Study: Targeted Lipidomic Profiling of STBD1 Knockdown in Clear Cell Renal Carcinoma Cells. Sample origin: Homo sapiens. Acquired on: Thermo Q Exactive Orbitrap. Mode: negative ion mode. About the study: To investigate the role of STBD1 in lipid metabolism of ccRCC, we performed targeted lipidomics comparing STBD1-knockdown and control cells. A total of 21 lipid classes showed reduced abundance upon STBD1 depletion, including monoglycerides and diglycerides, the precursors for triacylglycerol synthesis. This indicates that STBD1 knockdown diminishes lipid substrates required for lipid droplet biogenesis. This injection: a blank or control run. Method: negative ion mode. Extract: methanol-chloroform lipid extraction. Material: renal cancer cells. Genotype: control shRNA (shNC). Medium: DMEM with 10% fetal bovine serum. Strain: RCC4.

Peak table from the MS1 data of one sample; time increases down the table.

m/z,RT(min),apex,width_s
248.910,3.95,2.2e4,18
662.825,3.95,2.2e4,14
338.198,3.95,2.0e4,17
468.897,3.95,1.9e4,13
569.849,3.95,1.8e4,26
510.154,3.95,1.4e4,8
382.167,3.95,1.4e4,10
320.887,3.95,1.4e4,24
476.086,3.95,1.4e4,6
379.922,3.95,1.4e4,28
438.875,3.95,1.3e4,13
285.909,3.95,1.3e4,17
563.834,3.95,1.3e4,34
624.868,3.95,1.2e4,34
361.164,3.95,1.2e4,30
411.881,3.95,1.1e4,27
297.171,3.95,1.1e4,19
225.960,3.95,1.0e4,16
316.897,3.98,2.0e4,14
212.911,3.98,1.7e4,17
335.891,3.98,1.3e4,24
495.847,3.98,1.3e4,25
260.916,3.98,1.3e4,36
736.829,3.98,1.2e4,26
556.880,3.98,1.1e4,23
658.812,3.98,1.0e4,21
232.915,4.06,1.3e4,25
400.148,4.08,5.1e4,8
431.299,4.08,2.4e4,11
379.180,4.08,1.6e4,10
397.169,4.08,1.5e4,8
293.249,4.08,1.3e4,19
381.280,4.08,1.3e4,26
380.166,4.08,1.2e4,10
440.224,4.11,4.0e4,13
281.249,4.11,2.5e4,11
808.574,4.11,1.8e4,8
416.143,4.11,1.6e4,10
483.223,4.11,1.5e4,10
675.406,4.11,1.5e4,13
646.428,4.11,1.4e4,6
730.813,4.11,1.4e4,28
636.827,4.11,1.1e4,51
457.227,4.14,5.5e4,11
723.596,4.14,5.4e4,10
455.319,4.14,2.2e4,10
482.166,4.14,1.9e4,11
791.584,4.14,1.4e4,6
722.599,4.14,1.2e4,6
581.370,4.14,1.2e4,22
457.207,4.14,1.1e4,13
733.338,4.17,2.6e4,13
457.299,4.17,2.4e4,10
743.366,4.17,2.3e4,14
706.187,4.17,1.1e4,8
519.187,4.19,1.5e4,8
502.204,4.22,1.2e4,10
832.256,4.24,1.0e4,11
427.301,4.35,1.2e4,10
248.987,4.43,3.6e4,96
248.984,4.43,3.0e4,53
346.872,4.43,3.0e4,4
348.870,4.43,1.7e4,4
383.191,4.43,1.6e4,5
407.190,4.43,1.3e4,4
216.781,4.43,1.1e4,14
220.793,4.43,1.0e4,45
370.279,4.48,1.1e5,14
438.267,4.48,1.4e4,13
1365.976,4.54,1.5e4,59
283.228,4.56,1.1e4,31
492.347,4.62,1.9e4,14
726.799,4.72,1.2e4,13
1465.970,4.77,1.0e4,11
369.174,4.79,2.3e4,9
414.172,4.82,1.1e4,8
605.377,4.89,1.0e4,6
227.093,4.90,1.3e4,10
526.877,4.90,1.0e4,35
306.938,4.97,1.0e4,23
459.328,4.99,2.3e4,10
815.488,4.99,1.0e4,20
425.307,5.01,3.0e4,10
229.181,5.01,1.2e4,54
285.171,5.06,1.2e4,22
1265.982,5.06,1.2e4,91
780.827,5.09,1.1e4,25
226.963,5.26,1.8e4,26
568.113,5.28,3.8e4,8
628.124,5.28,1.9e4,6
526.171,5.28,1.5e4,8
531.885,5.28,1.1e4,29
578.142,5.31,1.1e5,9
479.225,5.31,5.7e4,9
559.217,5.31,4.3e4,9
588.171,5.31,4.1e4,9
489.254,5.31,1.8e4,9
638.153,5.31,1.3e4,8
533.218,5.31,1.1e4,9
431.248,5.36,2.7e4,8
459.327,5.39,3.6e4,9
583.378,5.42,3.3e4,8
505.333,5.42,2.5e4,9
593.407,5.42,2.4e4,6
933.491,5.42,2.3e4,19
502.850,5.44,1.1e4,26
866.507,5.47,1.1e5,19
1001.478,5.47,1.2e4,14
677.421,5.52,4.0e4,8
474.363,5.52,3.9e4,8
536.373,5.52,1.7e4,6
640.840,5.55,3.6e4,16
294.953,5.55,2.8e4,9
247.119,5.55,2.7e4,36
241.181,5.55,1.9e4,47
634.890,5.55,1.6e4,32
734.830,5.55,1.4e4,17
455.146,5.57,1.0e5,6
265.148,5.57,1.0e5,9
418.159,5.57,7.4e4,8
439.889,5.57,7.1e4,9
374.907,5.57,6.8e4,24
457.144,5.57,6.6e4,6
656.886,5.57,6.6e4,16
239.903,5.57,6.2e4,11
322.914,5.57,5.9e4,11
382.182,5.57,5.9e4,5
328.904,5.57,5.9e4,9
229.874,5.57,5.5e4,14
394.891,5.57,5.1e4,9
532.866,5.57,4.8e4,9
304.914,5.57,4.5e4,13
375.878,5.57,4.3e4,8
536.885,5.57,4.3e4,8
436.877,5.57,4.1e4,28
462.879,5.57,4.0e4,11
367.264,5.57,3.9e4,16
724.873,5.57,3.9e4,19
390.902,5.57,3.8e4,11
530.867,5.57,3.7e4,11
600.854,5.57,3.5e4,11
330.900,5.57,3.4e4,11
225.897,5.57,3.4e4,9
468.897,5.57,3.2e4,11
381.280,5.57,3.1e4,17
594.839,5.57,3.1e4,14
791.487,5.57,3.0e4,17
444.891,5.57,2.9e4,16
504.118,5.57,2.9e4,8
458.890,5.57,2.8e4,16
792.491,5.57,2.8e4,11
492.898,5.57,2.7e4,11
226.966,5.57,2.7e4,8
254.917,5.57,2.7e4,9
580.866,5.57,2.6e4,11
388.859,5.57,2.4e4,14
424.911,5.57,2.4e4,8
498.915,5.57,2.4e4,13
604.873,5.57,2.4e4,14
511.853,5.57,2.4e4,11
1352.768,5.57,2.3e4,9
668.842,5.57,2.3e4,17
666.842,5.57,2.3e4,13
458.863,5.57,2.3e4,13
560.885,5.57,2.2e4,14
333.939,5.57,2.2e4,17
207.931,5.57,2.1e4,9
326.904,5.57,2.1e4,11
279.857,5.57,2.0e4,11
395.909,5.57,2.0e4,13
469.913,5.57,2.0e4,13
384.885,5.57,2.0e4,13
332.922,5.57,2.0e4,11
203.060,5.57,1.9e4,20
215.092,5.57,1.8e4,20
522.838,5.57,1.8e4,20
538.185,5.57,1.8e4,11
601.823,5.57,1.7e4,13
352.912,5.57,1.7e4,30
322.887,5.57,1.6e4,13
454.850,5.57,1.6e4,13
579.841,5.57,1.6e4,24
322.905,5.57,1.5e4,16
442.151,5.57,1.5e4,6
288.936,5.57,1.5e4,11
289.886,5.57,1.5e4,24
367.907,5.57,1.5e4,16
658.812,5.57,1.5e4,17
228.160,5.57,1.5e4,46
247.983,5.57,1.4e4,14
616.847,5.57,1.4e4,19
463.896,5.57,1.3e4,33
277.145,5.57,1.2e4,16
399.849,5.57,1.1e4,19
458.145,5.60,1.2e5,6
283.264,5.60,1.1e5,9
396.891,5.60,1.0e5,11
381.195,5.60,1.0e5,8
311.202,5.60,9.5e4,16
460.146,5.60,9.2e4,6
